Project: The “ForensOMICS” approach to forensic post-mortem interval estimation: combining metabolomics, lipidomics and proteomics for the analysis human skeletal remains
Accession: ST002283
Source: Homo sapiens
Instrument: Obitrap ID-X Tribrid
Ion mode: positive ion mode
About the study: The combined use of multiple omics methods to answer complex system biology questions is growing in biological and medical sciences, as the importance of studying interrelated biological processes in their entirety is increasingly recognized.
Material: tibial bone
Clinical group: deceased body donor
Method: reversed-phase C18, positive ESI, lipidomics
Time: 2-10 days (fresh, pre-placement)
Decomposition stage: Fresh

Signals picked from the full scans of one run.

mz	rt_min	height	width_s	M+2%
724.6468	10.78	5.0e5	7	-
752.6764	10.78	4.6e5	6	-
779.6967	10.78	3.8e5	6	-
956.8349	10.78	3.1e5	9	-
1007.8401	10.78	2.9e5	7	-
877.7695	10.78	2.9e5	8	-
898.7573	10.80	1.1e6	20	-
878.7810	10.80	5.1e5	16	-
383.3325	10.80	3.8e5	4	-
612.4287	10.80	2.8e5	4	-
945.7520	10.82	9.5e5	12	-
616.9609	10.82	3.2e5	24	-
550.4203	10.83	4.4e5	29	-
524.3761	10.83	3.6e5	7	-
651.1227	10.83	3.5e5	5	-
500.3807	10.83	2.9e5	15	-
776.6779	10.83	2.8e5	13	-
583.0770	10.83	3.9e5	5	-
946.7557	10.84	5.4e5	15	-
930.8133	10.85	6.9e5	18	-
976.8537	10.85	6.0e5	10	-
876.7669	10.85	4.5e5	10	-
988.8536	10.86	1.7e6	13	28
1128.3172	10.86	1.3e6	5	89
712.6606	10.86	1.0e6	5	-
1012.8551	10.86	1.0e6	14	31
965.8506	10.86	5.7e5	8	-
708.6309	10.86	4.5e5	6	-
965.7825	10.86	4.3e5	8	-
539.3856	10.86	3.2e5	10	-
649.5931	10.86	3.2e5	5	-
663.5730	10.86	3.1e5	6	-
422.3492	10.86	2.8e5	46	-
895.8142	10.87	6.1e5	13	-
955.7376	10.88	3.5e5	8	-
902.7819	10.88	4.5e5	12	-
579.9293	10.89	1.1e6	32	-
857.7602	10.89	7.8e5	9	-
710.6456	10.89	7.1e5	6	-
735.0243	10.89	2.9e5	27	-
